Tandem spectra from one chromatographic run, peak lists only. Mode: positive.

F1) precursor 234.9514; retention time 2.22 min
strong (>30%): 234.951 198.930
medium (5-30%): 223.918 218.938 217.095 216.935 208.928 202.930 200.933 176.900 167.067 164.936 150.966 131.047 117.934 115.076 101.021 50.051

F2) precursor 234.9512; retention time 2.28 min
strong (>30%): 234.952 198.933
medium (5-30%): 231.946 216.942 212.936 210.948 208.925 194.947 193.947 191.940 186.939 175.050 173.948 170.960 160.904 156.977 143.982 99.989

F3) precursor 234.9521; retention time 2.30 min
strong (>30%): 234.950 216.938
medium (5-30%): 218.111 209.948 202.074 200.950 198.928 193.950 192.973 180.921 180.901 173.951 172.940 170.962 168.925 163.954 158.928 156.975

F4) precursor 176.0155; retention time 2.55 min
strong (>30%): 172.976 156.965 150.912 140.958 122.952 120.044 116.976 106.992
medium (5-30%): 171.977 170.961 162.913 142.089 136.933 134.977 134.946 120.952 115.943 94.899

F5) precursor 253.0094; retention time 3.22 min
strong (>30%): 234.950 218.945 216.940 198.928
medium (5-30%): 245.939 239.937 236.949 235.953 231.932 230.936 193.941 192.957 184.940 179.980 170.966 134.956 131.011 98.989

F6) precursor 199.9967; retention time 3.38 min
strong (>30%): 194.989 176.980 174.976 158.973 140.957 122.950 120.952
medium (5-30%): 178.975 176.097 175.975 156.969 138.959 135.083 134.921 125.943 116.937 96.938 85.946

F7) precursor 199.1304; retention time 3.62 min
strong (>30%): 176.981 174.974 158.969 138.952
medium (5-30%): 192.982 182.093 170.963 168.930 157.971 156.969 152.956 140.957 127.059 122.949 118.921 116.975 111.118 95.087

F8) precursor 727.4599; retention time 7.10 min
strong (>30%): 727.458
weak (<5%): 692.503 658.034 634.070 605.187 595.126 585.836 580.728 560.730 547.780 505.887 497.816 494.800 470.784 432.764 399.358 311.986 287.163

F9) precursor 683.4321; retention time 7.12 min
strong (>30%): 683.432
weak (<5%): 656.271 618.256 561.775 561.196 529.872 512.842 493.790 484.434 467.860 417.391 389.857 336.207 320.926 245.004 212.881 109.030 80.944

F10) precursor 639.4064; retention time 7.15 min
strong (>30%): 639.407
medium (5-30%): 357.231 339.222
weak (<5%): 541.656 524.778 520.311 488.829 449.827 427.808 419.832 418.342 391.188 360.238 358.239 354.107 324.834 315.192 172.068

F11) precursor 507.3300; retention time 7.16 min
strong (>30%): 507.328
medium (5-30%): 155.067
weak (<5%): 459.185 434.528 409.867 381.184 375.847 369.366 368.870 331.880 331.822 322.884 302.941 270.932 259.122 210.184 156.074 152.059

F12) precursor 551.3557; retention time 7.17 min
strong (>30%): 551.356
medium (5-30%): 345.233
weak (<5%): 520.815 500.969 465.237 458.947 425.222 400.822 391.264 383.805 324.340 306.383 303.133 301.135 271.151 262.917 140.080 111.041

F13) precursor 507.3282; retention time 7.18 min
strong (>30%): 507.330
medium (5-30%): 421.220 127.036
weak (<5%): 397.228 381.192 373.846 362.374 355.223 336.879 329.888 290.906 290.095 286.846 226.900 200.101 197.029 171.065 97.002

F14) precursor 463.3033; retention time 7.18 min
strong (>30%): 463.303
medium (5-30%): 393.196 156.077
weak (<5%): 413.376 399.244 391.359 377.194 358.238 345.234 337.160 331.218 328.845 292.147 185.135 171.061 152.059 127.038 85.099

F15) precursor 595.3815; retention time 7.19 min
strong (>30%): 595.381
medium (5-30%): 577.127 551.122 477.247 463.160 459.893 449.229 429.331 421.838 420.847 355.796 321.210 314.178 301.140 297.231 293.206 155.015 88.861

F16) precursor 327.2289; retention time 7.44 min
strong (>30%): 327.227
medium (5-30%): 321.215 298.171 276.904 263.898 259.169 230.142 227.091 225.942 212.925 203.018 187.109 175.149 168.084 149.035 117.936 110.978 97.100

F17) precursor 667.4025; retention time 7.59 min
strong (>30%): 667.401
medium (5-30%): 581.299 574.365 551.816 548.740 500.781 456.760 448.854 444.832 438.258 388.152 350.864 288.934 287.200 271.152 244.084 243.095 123.126

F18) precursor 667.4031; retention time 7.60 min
strong (>30%): 667.403
medium (5-30%): 602.770 586.761 581.299 579.044 571.234 529.113 522.122 509.772 505.866 489.304 440.912 367.260 347.194 344.223 338.270 322.856 302.211

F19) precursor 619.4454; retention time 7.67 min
strong (>30%): 619.438 540.008
medium (5-30%): 558.016 541.005 496.006 477.986 475.993 455.985 395.968 393.970 371.965 351.962 331.954 329.956 292.925 290.924 288.931 269.932

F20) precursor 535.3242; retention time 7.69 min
strong (>30%): 535.324
medium (5-30%): 533.385 533.321 532.392 463.301 456.026 432.802 409.188 305.219 303.308 303.184 286.181 257.064 199.055 173.134 158.966 126.066 111.041

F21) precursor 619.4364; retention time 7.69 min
strong (>30%): 558.018 540.006
medium (5-30%): 619.434 559.014 541.007 540.077 477.990 475.991 455.991 416.044 415.972 413.978 393.967 351.961 331.954 289.944 274.936 245.937

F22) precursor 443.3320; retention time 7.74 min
strong (>30%): 443.334
medium (5-30%): 441.292 407.263 396.361 382.840 369.240 337.195 327.883 311.309 303.217 267.179 262.910 223.906 222.107 213.012 184.978 163.037 80.946

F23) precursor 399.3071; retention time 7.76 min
strong (>30%): 399.309
medium (5-30%): 356.018 340.361 310.945 299.904 285.961 285.122 284.863 274.142 210.922 199.027 189.110 181.062 176.113 175.932 113.967 107.045 105.067

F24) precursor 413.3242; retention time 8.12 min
strong (>30%): 413.323
medium (5-30%): 410.473 370.888 344.271 343.236 337.213 337.141 322.866 315.144 313.195 304.139 300.891 298.927 280.229 243.200 212.974 154.986 119.085

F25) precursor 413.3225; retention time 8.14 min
strong (>30%): 413.323
medium (5-30%): 370.284 369.103 346.236 339.217 299.167 284.924 281.151 231.051 222.902 207.097 204.121 164.933 162.994 156.042 153.012 136.088 107.043

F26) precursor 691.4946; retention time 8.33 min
strong (>30%): 691.492
medium (5-30%): 643.249 494.762 490.804 480.849 435.005 402.834 345.233 340.874 323.159 301.883 278.202 243.944 238.007 233.174 221.136 148.943 80.946

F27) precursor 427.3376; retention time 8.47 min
strong (>30%): 427.338
medium (5-30%): 425.493 424.491 382.074 374.027 372.882 345.903 331.207 324.316 315.190 301.141 254.134 251.022 248.145 177.082 164.916 155.990 90.978

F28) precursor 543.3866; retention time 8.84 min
strong (>30%): 543.383
medium (5-30%): 541.533 481.852 451.499 413.280 391.194 345.242 284.330 271.135 256.263 246.083 244.277 234.110 233.186 184.889 161.139 135.002 121.037

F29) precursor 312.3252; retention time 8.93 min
strong (>30%): 312.326
medium (5-30%): 310.309 297.163 265.131 250.172 221.089 208.214 207.143 189.113 178.084 165.122 145.062 139.145 133.103 121.026 116.102 107.061 95.083

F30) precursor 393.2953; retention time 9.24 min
strong (>30%): 149.023
medium (5-30%): 393.294 391.284 350.245 348.158 286.109 279.224 259.098 256.058 245.123 226.946 222.869 195.081 184.885 158.963 150.025 134.015 121.026

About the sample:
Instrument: maXis
This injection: method: C18 reverse phase, positive ESI LC-MS/MS; run type: blank
Keywords: Metabolomics
